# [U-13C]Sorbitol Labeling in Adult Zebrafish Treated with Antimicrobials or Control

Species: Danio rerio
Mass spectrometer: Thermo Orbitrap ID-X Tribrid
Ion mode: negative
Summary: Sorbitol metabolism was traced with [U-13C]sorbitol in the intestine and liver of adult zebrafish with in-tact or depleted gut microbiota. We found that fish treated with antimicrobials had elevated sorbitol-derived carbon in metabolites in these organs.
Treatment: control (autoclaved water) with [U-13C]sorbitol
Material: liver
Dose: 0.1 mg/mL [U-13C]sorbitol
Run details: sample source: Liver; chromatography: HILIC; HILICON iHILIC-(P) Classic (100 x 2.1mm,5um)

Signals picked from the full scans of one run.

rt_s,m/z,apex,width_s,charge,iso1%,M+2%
138,84.009,6.1e3,4,-,-,-
138,279.102,6.0e3,2,-,-,-
138,82.041,5.7e3,4,-,-,-
138,120.035,5.6e3,4,-,-,-
138,243.123,5.6e3,4,-,-,-
138,236.004,6.6e4,4,-,-,-
138,135.971,6.0e4,2,-,-,-
138,397.187,5.3e4,2,1,26,-
138,96.969,4.9e4,3,-,-,-
138,268.031,4.8e4,3,-,-,-
138,241.012,4.7e4,3,-,-,-
138,524.300,4.7e4,3,-,-,-
138,171.066,4.4e4,2,-,-,-
138,266.588,4.2e4,2,-,-,-
138,189.113,3.6e4,3,-,-,-
138,599.321,3.5e4,3,1,33,-
138,255.087,3.0e4,2,-,-,-
138,238.075,2.9e4,2,-,-,-
138,243.009,2.7e4,4,-,-,-
138,212.834,2.5e4,2,-,-,-
138,183.066,2.3e4,2,-,-,-
138,199.097,2.3e4,3,-,-,-
138,597.304,2.0e4,3,-,-,-
138,241.072,1.9e4,3,-,-,-
138,173.093,1.8e4,3,-,-,-
138,174.956,1.8e4,2,-,-,-
138,87.009,1.7e4,3,-,-,-
138,96.960,1.6e4,2,-,-,-
138,249.078,1.5e4,2,-,-,-
138,105.970,1.5e4,4,-,-,-
138,155.035,1.4e4,2,-,-,-
138,134.865,1.4e4,4,-,-,-
138,214.144,1.4e4,3,-,-,-
138,83.025,1.2e4,4,-,-,-
138,393.140,1.2e4,2,-,-,-
138,360.148,1.2e4,2,-,-,-
138,186.012,1.1e4,4,-,-,-
138,178.051,1.1e4,3,-,-,-
138,75.009,1.0e4,3,-,-,-
138,189.076,1.0e4,3,-,-,-
